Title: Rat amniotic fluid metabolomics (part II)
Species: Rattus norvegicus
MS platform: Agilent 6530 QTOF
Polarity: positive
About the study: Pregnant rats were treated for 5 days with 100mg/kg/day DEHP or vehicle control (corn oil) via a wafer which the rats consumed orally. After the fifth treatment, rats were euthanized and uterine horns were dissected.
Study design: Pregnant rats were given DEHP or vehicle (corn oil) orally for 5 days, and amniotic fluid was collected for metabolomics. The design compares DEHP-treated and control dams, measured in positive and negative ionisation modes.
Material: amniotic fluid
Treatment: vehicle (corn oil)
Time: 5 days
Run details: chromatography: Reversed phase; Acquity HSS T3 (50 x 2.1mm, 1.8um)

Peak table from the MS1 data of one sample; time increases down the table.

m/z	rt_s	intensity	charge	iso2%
195.142	1376	4.0e3	-	-
433.284	1376	3.8e3	-	-
465.367	1376	2.9e3	-	-
166.100	1377	2.7e3	-	-
168.017	1377	1.8e3	-	-
389.201	1377	8.3e3	-	-
411.236	1377	6.4e3	1	-
186.117	1377	6.0e3	2	-
351.263	1377	3.7e3	-	-
310.215	1377	3.2e3	-	-
469.355	1377	2.9e3	-	-
592.488	1377	2.1e3	-	-
159.000	1377	2.0e3	-	-
355.230	1378	2.2e3	-	-
157.084	1378	2.0e3	-	-
421.312	1378	3.6e3	-	-
465.373	1378	3.3e3	-	-
926.515	1378	3.1e3	-	-
142.031	1378	2.5e3	-	-
511.361	1378	2.4e3	-	-
100.964	1378	2.4e3	-	-
214.640	1378	2.0e3	-	-
193.126	1379	8.5e3	2	-
167.067	1379	5.2e3	-	-
234.153	1379	2.6e3	-	-
307.255	1379	2.2e3	-	-
286.253	1379	6.8e3	-	-
505.238	1379	3.1e3	-	-
407.299	1379	1.7e3	-	-
457.336	1379	1.7e3	-	-
379.285	1380	6.1e3	1	-
354.208	1380	1.9e3	-	-
370.214	1380	1.9e3	-	-
175.622	1380	4.4e3	2	-
360.322	1380	4.3e3	-	-
368.214	1380	3.3e3	-	-
628.409	1380	3.2e3	2	-
97.967	1380	2.2e3	-	-
650.423	1380	2.2e3	2	-
155.128	1380	2.1e3	-	-
451.156	1380	2.0e3	-	-
463.263	1381	5.5e3	1	-
144.978	1381	5.3e3	-	-
584.382	1381	5.3e3	2	-
606.395	1381	4.0e3	2	-
893.700	1381	2.0e3	-	-
505.741	1381	1.9e3	-	-
290.928	1381	1.9e3	-	-
202.997	1381	1.7e3	-	-
540.358	1381	7.3e3	2	-
562.370	1381	5.7e3	2	-
336.325	1381	5.0e3	-	-
571.344	1381	3.7e3	2	-
154.104	1381	3.2e3	-	-
593.355	1381	2.1e3	-	-
518.344	1382	8.2e3	2	-
496.332	1382	6.1e3	2	-
551.365	1382	3.2e3	-	-
549.332	1382	2.7e3	2	-
485.355	1382	1.9e3	-	-
439.319	1382	6.6e3	1	-
474.319	1382	6.6e3	2	-
269.246	1382	5.1e3	-	-
527.319	1382	3.2e3	-	-
161.972	1382	2.2e3	-	-
229.945	1382	2.2e3	-	-
272.940	1382	2.1e3	-	-
334.303	1382	1.7e3	-	-
318.939	1382	1.7e3	-	-
127.956	1383	7.4e3	-	-
347.289	1383	5.9e3	-	-
452.305	1383	4.9e3	2	-
127.981	1383	5.5e3	-	-
103.962	1383	2.7e3	-	-
793.565	1383	2.6e3	-	-
837.594	1383	2.1e3	-	-
917.698	1383	2.0e3	-	-
190.977	1383	1.7e3	-	-
354.198	1383	1.7e3	-	-
705.513	1384	4.2e3	1	-
749.542	1384	3.6e3	-	-
395.301	1384	2.7e3	1	-
128.980	1384	2.3e3	-	-
661.487	1384	4.9e3	1	-
457.328	1384	3.1e3	-	-
174.632	1384	2.4e3	-	-
386.254	1384	2.1e3	-	-
381.224	1385	7.2e3	-	-
617.462	1385	5.6e3	1	-
573.434	1385	5.2e3	1	-
803.545	1385	4.0e3	1	-
493.226	1385	3.9e3	-	-
311.235	1385	2.8e3	-	-
529.408	1385	6.1e3	-	-
74.097	1385	4.3e3	-	-
337.261	1385	2.8e3	-	-
221.150	1385	2.3e3	-	-
205.988	1385	2.2e3	-	-
422.327	1385	2.0e3	-	-
136.065	1385	1.9e3	-	-
363.285	1385	1.7e3	-	-
485.380	1386	5.9e3	1	-
441.355	1386	5.5e3	-	-
505.240	1386	3.7e3	1	-
397.325	1386	3.5e3	-	-
142.033	1386	2.7e3	-	-
211.933	1386	2.2e3	-	-
465.371	1386	4.2e3	1	-
181.113	1386	2.5e3	-	-
371.315	1386	2.2e3	-	-
287.237	1387	7.4e3	-	-
231.088	1387	2.6e3	-	-
338.337	1387	2.5e3	-	-
910.550	1387	2.2e3	-	-
117.960	1387	1.7e3	-	-
214.918	1387	5.4e3	-	-
451.258	1387	1.8e3	-	-
255.943	1387	1.7e3	-	-
505.736	1388	2.5e3	-	-
229.942	1388	2.1e3	-	-
147.954	1388	5.9e3	-	-
151.035	1388	1.7e3	-	-
187.623	1389	8.0e3	-	-
185.110	1389	5.8e3	-	-
128.979	1389	2.4e3	-	-
304.936	1389	1.7e3	-	-
469.363	1389	2.2e3	1	-
627.534	1390	2.9e3	-	-
421.255	1390	4.3e3	-	-
692.474	1390	2.3e3	-	-
357.151	1390	2.2e3	-	-
454.334	1390	2.1e3	-	-
411.245	1390	2.0e3	-	-
307.260	1390	2.0e3	-	-
225.119	1390	1.7e3	-	-
691.459	1391	6.9e3	-	-
334.309	1391	6.9e3	-	-
391.214	1391	6.1e3	-	-
647.454	1391	5.8e3	1	59
434.211	1391	4.9e3	1	-
380.225	1391	4.7e3	-	-
355.252	1391	4.3e3	1	-
444.253	1391	3.7e3	-	-
327.219	1391	3.2e3	-	-
672.477	1391	3.1e3	-	-
381.200	1391	3.0e3	-	-
368.246	1391	2.9e3	-	-
224.607	1391	2.7e3	-	-
448.275	1391	2.6e3	-	-
343.739	1391	2.6e3	-	-
380.299	1391	2.5e3	-	-
681.427	1391	2.4e3	-	-
624.367	1391	2.3e3	2	-
411.250	1391	2.3e3	-	-
397.228	1391	2.2e3	-	-
351.268	1391	2.0e3	-	-
935.732	1391	1.9e3	-	-
381.299	1391	1.8e3	-	-
683.424	1391	1.8e3	-	-
162.117	1391	4.2e3	2	-
211.607	1391	4.0e3	-	-
421.262	1391	4.0e3	-	-
304.259	1391	3.8e3	-	-
312.328	1391	3.7e3	-	-
501.385	1391	2.5e3	-	-
682.509	1391	2.5e3	-	-
398.245	1391	2.3e3	-	-
445.255	1391	2.3e3	-	-
631.393	1391	2.2e3	-	-
386.223	1391	2.2e3	-	-
239.147	1391	1.8e3	-	-
567.421	1391	1.8e3	-	-
203.143	1392	6.0e3	2	-
849.695	1392	5.5e3	-	-
309.211	1392	3.0e3	-	-
904.737	1392	1.8e3	-	-
290.927	1393	1.7e3	-	-
667.275	1393	7.7e3	1	-
607.254	1393	6.2e3	1	-
603.224	1393	6.0e3	1	-
605.238	1393	5.9e3	1	-
299.141	1393	3.7e3	-	-
306.099	1393	2.4e3	-	-
585.270	1394	8.2e3	1	-
581.242	1394	5.6e3	1	-
678.533	1394	5.6e3	1	47
660.560	1394	3.4e3	-	-
342.127	1394	3.0e3	-	-
583.752	1394	2.3e3	-	-
321.122	1394	2.0e3	-	-
133.971	1394	1.9e3	-	-
311.123	1394	1.8e3	-	-
707.331	1394	2.8e3	1	-
777.601	1394	2.5e3	-	-
413.170	1394	2.5e3	-	-
337.106	1394	2.3e3	-	-
721.308	1394	2.2e3	-	-
440.269	1395	7.3e3	-	-
412.266	1395	3.7e3	-	-
442.262	1395	3.5e3	-	-
